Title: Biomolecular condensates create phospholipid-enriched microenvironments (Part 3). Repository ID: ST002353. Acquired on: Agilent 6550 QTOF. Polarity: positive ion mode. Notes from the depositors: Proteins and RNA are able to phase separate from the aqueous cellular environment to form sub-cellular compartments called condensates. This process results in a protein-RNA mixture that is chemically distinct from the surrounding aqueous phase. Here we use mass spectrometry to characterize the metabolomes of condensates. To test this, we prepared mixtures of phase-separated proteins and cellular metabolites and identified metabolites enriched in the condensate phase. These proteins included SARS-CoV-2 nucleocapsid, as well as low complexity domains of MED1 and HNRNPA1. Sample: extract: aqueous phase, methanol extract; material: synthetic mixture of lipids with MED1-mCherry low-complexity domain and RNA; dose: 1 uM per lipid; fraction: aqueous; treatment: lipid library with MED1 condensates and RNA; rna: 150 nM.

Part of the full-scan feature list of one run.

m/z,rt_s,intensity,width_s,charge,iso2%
370.331,93,7.8e4,8,1,-
308.294,93,7.4e4,7,1,-
368.315,93,6.7e4,12,1,-
394.352,94,3.6e5,6,1,-
377.325,94,1.2e5,5,1,-
350.307,94,9.7e4,9,1,-
372.346,94,6.0e4,6,1,-
492.390,95,1.4e5,4,-,-
458.348,95,1.0e5,5,1,-
256.227,95,7.0e4,8,-,-
380.338,95,5.1e4,5,-,-
466.411,96,3.9e5,5,1,-
228.196,97,1.3e6,7,1,1
438.380,97,9.9e5,5,1,4
536.416,97,1.2e5,4,1,-
420.332,97,1.1e5,6,-,-
452.395,97,9.2e4,5,1,-
211.169,97,7.0e4,7,-,-
552.483,97,6.4e4,5,-,-
193.158,97,6.2e4,7,-,-
242.211,97,5.7e4,14,-,-
279.093,98,2.6e5,5,1,-
424.363,98,2.2e5,5,1,7
294.178,98,1.4e5,11,-,-
311.203,98,8.4e4,7,1,-
214.180,98,7.1e4,16,-,-
510.437,99,5.6e5,4,1,-
502.373,99,2.0e5,5,1,-
200.164,99,6.2e4,5,-,-
444.379,99,5.3e4,20,1,-
580.442,99,5.2e4,4,-,-
482.406,100,1.4e6,4,1,4
181.025,100,4.8e5,4,-,-
514.055,100,1.8e5,4,-,-
518.360,100,1.8e5,4,-,-
198.052,100,1.5e5,4,-,-
496.421,100,1.4e5,4,-,-
596.510,100,1.2e5,4,-,-
283.060,100,1.2e5,5,-,-
149.009,100,5.7e4,5,-,-
239.079,100,5.7e4,4,-,-
362.059,101,1.8e6,4,1,17
569.098,101,1.4e6,4,1,27
208.046,101,1.2e6,4,1,9
526.433,101,1.1e6,3,1,-
554.463,101,5.3e5,4,1,-
179.019,101,4.1e5,5,-,-
468.390,101,3.2e5,4,-,-
434.313,101,2.6e5,9,1,-
546.400,101,2.3e5,4,-,-
288.253,101,1.3e5,4,-,-
540.447,101,1.1e5,4,-,-
570.459,102,9.2e5,4,1,-
343.260,102,7.2e5,3,1,-
598.490,102,3.5e5,4,-,-
642.516,102,2.6e5,3,-,-
556.445,102,1.8e5,3,-,-
590.427,102,1.6e5,4,-,-
154.086,102,1.0e5,33,-,-
584.473,102,7.2e4,3,-,-
614.485,103,5.3e5,4,1,-
257.222,103,1.3e5,4,-,-
686.543,103,1.2e5,5,1,-
59.059,103,9.0e4,46,-,-
220.169,103,8.3e4,13,-,-
678.479,103,6.2e4,5,-,-
293.099,104,1.2e7,29,1,2
331.054,104,1.6e5,25,1,9
772.615,104,1.2e5,5,-,-
324.093,104,1.1e5,19,1,-
235.093,104,1.1e5,38,-,-
160.060,104,9.0e4,31,-,-
315.081,105,4.9e6,52,1,2
658.511,106,3.3e5,6,1,8
744.583,106,5.7e4,5,-,-
730.568,107,8.7e4,5,-,-
380.015,107,8.5e4,6,-,-
816.642,108,1.5e5,4,1,-
644.495,108,7.6e4,5,-,-
722.506,108,5.8e4,5,-,-
702.537,109,2.2e5,6,1,10
860.668,112,7.7e4,9,1,-
774.592,112,5.3e4,32,1,-
746.563,117,7.5e4,17,1,-
293.174,118,1.4e6,37,1,-
221.117,118,1.0e5,21,1,-
307.113,118,6.7e4,29,-,-
277.181,118,5.5e4,25,-,-
209.117,118,5.2e4,25,-,-
237.112,119,3.8e5,22,1,-
294.205,119,2.3e5,39,-,-
325.201,119,9.8e4,32,1,-
351.227,119,7.0e4,42,1,-
310.201,120,4.7e5,41,-,-
308.206,120,9.9e4,20,1,-
773.588,120,5.9e4,41,-,-
311.191,123,1.7e5,17,-,-
292.190,123,6.1e4,49,-,-
674.463,124,6.3e4,45,1,-
792.629,126,1.1e5,44,1,18
146.081,127,3.3e5,15,1,-
168.101,133,5.3e4,7,-,-
250.987,137,1.5e5,52,-,-
158.081,141,1.1e5,13,-,-
276.268,142,8.3e4,12,1,-
208.169,142,1.8e5,12,-,-
242.052,144,2.2e5,7,1,10
248.237,144,1.4e5,9,1,-
88.038,144,1.2e5,6,-,-
378.239,144,1.1e5,7,1,-
290.284,144,5.3e4,12,-,-
196.169,144,5.1e4,13,1,-
262.253,144,8.0e4,12,1,-
206.103,146,1.0e6,11,1,2
220.206,146,1.3e5,8,1,-
234.221,146,9.6e4,10,1,-
396.420,146,6.4e4,5,1,-
326.378,146,5.4e4,4,-,-
368.389,146,8.9e4,5,1,-
340.357,147,1.3e5,5,1,-
206.191,147,8.3e4,10,1,-
332.331,147,7.8e4,8,-,-
97.064,147,5.6e4,22,-,-
312.326,148,1.6e5,5,1,-
192.175,148,6.9e4,9,-,-
250.144,148,5.1e4,7,-,-
350.059,149,3.1e5,7,1,19
242.284,149,2.3e5,4,1,-
284.295,149,1.6e5,5,1,-
271.061,149,1.4e5,5,1,14
117.048,149,1.2e5,5,-,-
219.174,150,5.0e5,4,-,-
256.263,150,8.5e4,5,1,-
266.212,151,4.6e5,5,1,-
262.180,151,3.7e5,5,1,-
195.185,151,8.1e4,5,-,-
288.289,151,7.4e4,6,1,-
228.232,151,7.3e4,5,-,-
279.207,152,3.8e6,4,1,2
214.180,152,1.1e5,4,-,-
348.043,152,1.1e5,8,-,-
181.170,152,1.0e5,4,-,-
137.096,152,7.1e4,4,-,-
244.206,153,3.0e5,4,-,-
167.154,153,1.2e5,5,-,-
254.175,153,1.1e5,5,-,-
211.181,153,7.3e4,4,-,-
164.143,153,5.2e4,9,-,-
295.202,154,3.2e5,5,1,-
130.158,154,2.6e5,4,-,-
282.207,154,2.6e5,4,-,-
274.274,154,1.8e5,5,-,-
226.180,154,1.3e5,5,-,-
277.192,155,1.6e7,5,1,-
275.176,155,1.9e5,6,-,-
153.138,155,1.1e5,4,-,-
170.118,156,1.8e5,9,1,-
139.087,157,1.9e5,5,-,-
139.123,157,1.8e5,5,-,-
198.149,157,1.7e5,5,-,-
590.207,157,1.4e5,10,1,-
573.180,157,1.2e5,10,1,-
123.080,157,9.0e4,6,-,-
185.165,157,8.8e4,5,-,-
220.170,157,6.9e4,7,-,-
182.154,157,6.9e4,6,-,-
158.095,157,6.3e4,7,-,-
235.181,158,5.6e5,4,1,-
557.098,158,5.1e5,6,1,27
125.107,158,1.4e5,4,-,-
182.066,158,1.3e5,9,-,-
169.097,158,9.1e4,6,-,-
362.059,158,8.8e4,6,1,19
478.099,158,8.6e4,6,-,-
466.176,158,8.2e4,11,1,-
208.046,158,7.3e4,7,-,-
168.011,158,6.6e4,10,-,-
132.102,158,6.3e4,4,-,-
403.085,158,5.7e4,6,1,20
331.260,159,2.5e5,6,1,-
138.091,159,1.1e5,6,-,-
116.107,159,9.7e4,4,-,-
764.136,160,8.2e4,6,1,39
125.070,161,1.4e5,7,1,-
154.122,161,9.2e4,5,-,-
196.133,161,8.8e4,6,-,-
149.010,161,6.9e4,7,-,-
102.127,161,6.2e4,5,-,-
184.046,161,5.6e4,6,-,-
155.081,162,2.6e5,6,-,-
516.209,164,1.4e5,11,1,-
311.193,165,1.7e5,19,-,-
134.081,165,6.4e4,17,-,-
317.056,165,5.3e4,11,-,-
192.088,166,1.3e6,12,1,-
292.115,166,6.4e4,10,-,-
223.118,166,6.3e4,17,-,-
293.101,168,1.7e7,10,1,2
160.061,168,1.5e5,10,-,-
307.115,168,1.1e5,10,-,-
159.078,168,7.9e4,9,-,-
158.082,169,1.5e5,11,-,-
176.092,169,1.5e5,10,-,-
131.082,169,5.4e4,9,-,-
132.066,169,5.3e4,10,-,-
174.077,170,1.8e6,11,1,-
195.124,170,6.3e5,9,1,-
187.072,170,1.1e5,8,-,-
930.191,170,7.1e4,144,1,-
310.202,173,4.7e5,17,-,-
294.179,173,3.4e5,9,-,-
310.209,176,4.4e5,25,-,-
311.204,176,1.1e5,17,-,-
262.137,177,1.6e5,13,1,-
251.245,177,7.9e4,21,-,-
237.121,178,4.9e5,17,-,-
294.183,180,3.5e5,38,-,-
294.212,180,2.8e5,38,-,-
325.206,180,1.0e5,40,1,-
307.118,180,1.0e5,52,-,-
420.335,180,5.7e4,66,-,-
295.205,180,5.5e4,18,-,-
293.173,181,2.2e6,145,-,-
139.058,181,6.7e4,17,-,-
132.073,181,5.4e4,17,-,-
158.089,184,1.3e5,17,-,-
259.138,185,7.4e4,20,-,-
160.068,186,1.4e5,17,-,-
187.079,186,1.3e5,21,-,-
189.095,190,2.7e5,17,-,-
159.085,190,9.0e4,17,-,-
245.115,197,6.1e4,15,-,-
239.152,198,2.5e6,15,1,2
256.179,199,6.3e5,19,1,-
261.134,199,1.1e5,19,-,-
250.130,205,8.2e4,19,-,-
247.093,214,5.4e4,259,-,-
293.101,215,1.7e7,295,1,2
189.087,215,3.2e5,232,1,-
187.072,216,1.5e5,269,-,-
159.077,216,1.1e5,193,-,-
131.082,216,7.7e4,200,-,-
160.061,218,1.4e5,274,-,-
262.129,221,6.3e4,20,-,-
227.176,223,1.2e5,26,1,-
294.209,230,1.1e5,10,-,-
305.158,231,1.9e5,21,1,-
300.203,232,3.9e6,21,1,2
283.176,232,2.6e6,21,1,2
294.209,249,1.4e5,5,-,-
344.229,274,4.3e6,23,1,2
327.202,274,6.5e5,24,1,3
349.184,274,8.5e4,23,-,-
265.140,295,8.2e4,19,-,-
172.097,298,1.6e5,19,1,-
126.066,304,6.2e4,18,-,-
215.103,308,7.5e4,20,-,-
294.209,313,1.4e5,15,-,-
388.256,318,1.8e6,19,1,3
371.228,319,9.4e4,20,1,-
294.209,337,1.3e5,16,-,-
292.114,337,8.4e4,70,-,-
571.430,347,5.1e4,14,2,-
432.282,357,9.0e5,16,1,4
143.082,362,6.5e4,283,-,-
593.443,369,7.2e4,15,2,-
194.103,370,1.1e5,12,-,-
321.130,377,2.1e5,14,1,-
268.133,384,8.9e4,8,-,-
210.080,384,6.5e4,8,-,-
476.308,389,5.2e5,13,1,4
615.457,391,9.2e4,13,2,-
294.208,392,1.2e5,5,-,-
453.344,399,1.1e5,12,1,-
637.470,410,1.0e5,13,2,-
520.333,417,2.7e5,12,1,-
659.483,428,9.5e4,13,2,-
921.244,430,1.3e5,16,1,14
317.057,430,7.1e4,18,-,-
351.152,431,5.7e4,77,-,-
134.081,432,2.3e5,12,-,-
564.360,444,1.5e5,12,1,-
681.496,445,9.4e4,12,2,-
235.093,454,3.1e5,36,-,-
294.178,458,1.5e5,113,-,-
703.509,460,8.2e4,12,2,-
371.076,462,7.2e4,335,-,-
608.386,470,8.9e4,13,1,-
194.103,472,3.4e6,11,1,1
265.068,476,7.5e4,12,1,-
725.522,476,5.9e4,13,2,-
557.097,483,7.8e4,31,1,28
371.326,484,7.7e4,12,1,-
176.055,486,1.7e5,17,1,-
190.072,487,9.3e4,17,1,-
652.412,494,6.7e4,13,1,-
343.296,496,1.5e5,11,1,-
315.081,500,1.2e6,61,1,2
343.111,500,1.1e5,16,1,-
178.071,508,1.4e5,14,1,-
180.087,512,7.4e5,13,1,2
225.149,515,2.6e5,127,-,-
294.206,517,1.8e5,127,-,-
251.237,517,9.5e4,130,-,-
311.186,519,2.9e5,102,-,-
325.202,519,2.1e5,131,1,4
223.206,519,7.0e4,138,-,-
312.191,522,5.8e4,104,-,-
264.083,526,7.2e5,12,1,2
234.085,527,8.2e4,12,-,-
286.065,527,7.4e4,12,1,-
155.082,527,6.6e4,19,1,-
622.445,529,6.4e4,11,1,8
134.045,533,2.3e5,14,1,-
88.039,533,6.5e4,15,-,-
355.012,540,1.4e5,11,1,59
359.008,540,5.4e4,10,1,-
289.115,542,8.8e4,10,1,-
231.061,542,6.3e4,9,1,-
349.018,548,5.7e5,13,1,42
697.028,548,6.5e4,11,1,82
321.130,549,2.2e6,73,1,2
368.255,551,2.1e5,95,-,-
122.096,551,6.2e4,112,-,-
412.282,553,5.4e4,52,-,-
351.229,555,6.5e5,95,1,-
59.060,555,5.9e5,92,-,-
383.255,555,2.7e5,69,1,5
369.241,555,2.3e5,64,1,-
343.111,555,1.0e5,36,-,-
335.233,555,9.9e4,83,-,-
118.086,556,5.6e4,55,1,-
164.092,557,5.8e5,8,1,2
367.094,558,8.0e4,13,-,-
519.489,559,6.6e4,11,1,-
290.269,561,2.0e5,9,1,-
291.130,562,5.3e4,13,-,-
329.097,565,1.0e6,24,1,2
365.168,565,1.0e6,26,-,-
307.116,567,2.1e7,21,1,3
174.076,567,1.1e5,17,-,-
385.091,568,1.3e5,15,1,-
201.087,568,9.1e4,21,-,-
203.103,569,1.8e5,24,-,-
261.108,569,9.4e4,16,-,-
366.170,572,1.6e5,26,1,-
263.088,573,4.8e5,13,1,-
249.109,575,5.6e5,14,1,-
205.082,577,7.7e4,21,-,-
315.081,580,1.1e5,7,-,-
293.100,581,1.2e6,8,1,2
351.228,582,4.1e5,41,1,4
127.050,582,7.8e4,10,-,-
203.067,583,5.9e4,9,-,-
314.096,587,2.8e5,17,-,-
332.332,587,6.5e4,11,1,-
292.115,589,9.7e6,11,-,-
293.115,589,1.2e6,8,1,2
350.167,589,1.8e5,11,1,-
217.082,592,6.5e5,11,1,-
189.087,592,7.2e4,11,-,-
395.400,593,7.7e4,11,1,-
636.143,593,7.7e4,7,-,-
266.212,595,5.8e4,31,1,-
345.036,595,5.7e4,9,-,-
346.021,597,5.1e4,9,-,-
309.094,598,1.5e5,11,1,-
316.321,599,8.7e4,10,1,-
368.425,599,7.4e4,12,1,-
367.147,599,5.2e4,10,-,-
367.094,600,7.7e4,18,-,-
383.254,601,2.0e5,40,1,-
369.241,601,1.9e5,40,1,-
219.174,601,9.5e4,11,1,-
169.097,601,6.5e4,12,-,-
288.290,606,2.7e5,10,1,-
279.208,608,1.2e6,11,1,2
155.082,610,1.8e6,10,1,1
274.274,610,6.0e4,11,1,-
139.086,613,6.1e4,10,-,-
295.203,615,1.3e5,12,1,-
607.159,619,4.5e5,9,1,21
284.331,619,7.6e4,11,-,-
899.248,619,5.4e4,9,1,-
293.168,620,1.0e6,16,-,-
203.103,622,7.6e4,10,-,-
277.192,624,4.7e6,11,1,-
125.071,624,4.4e5,9,1,-
182.190,624,7.5e4,9,-,-
130.159,625,1.2e6,8,1,-
234.109,625,6.7e4,11,-,-
199.119,626,2.4e5,15,1,-
275.176,626,6.0e4,12,-,-
335.233,627,1.7e5,29,1,-
369.385,627,1.5e5,9,1,-
118.086,628,9.3e4,11,-,-
138.092,629,5.3e4,7,-,-
235.181,631,9.1e4,9,-,-
331.046,634,4.7e5,12,1,-
99.055,634,7.3e4,6,-,-
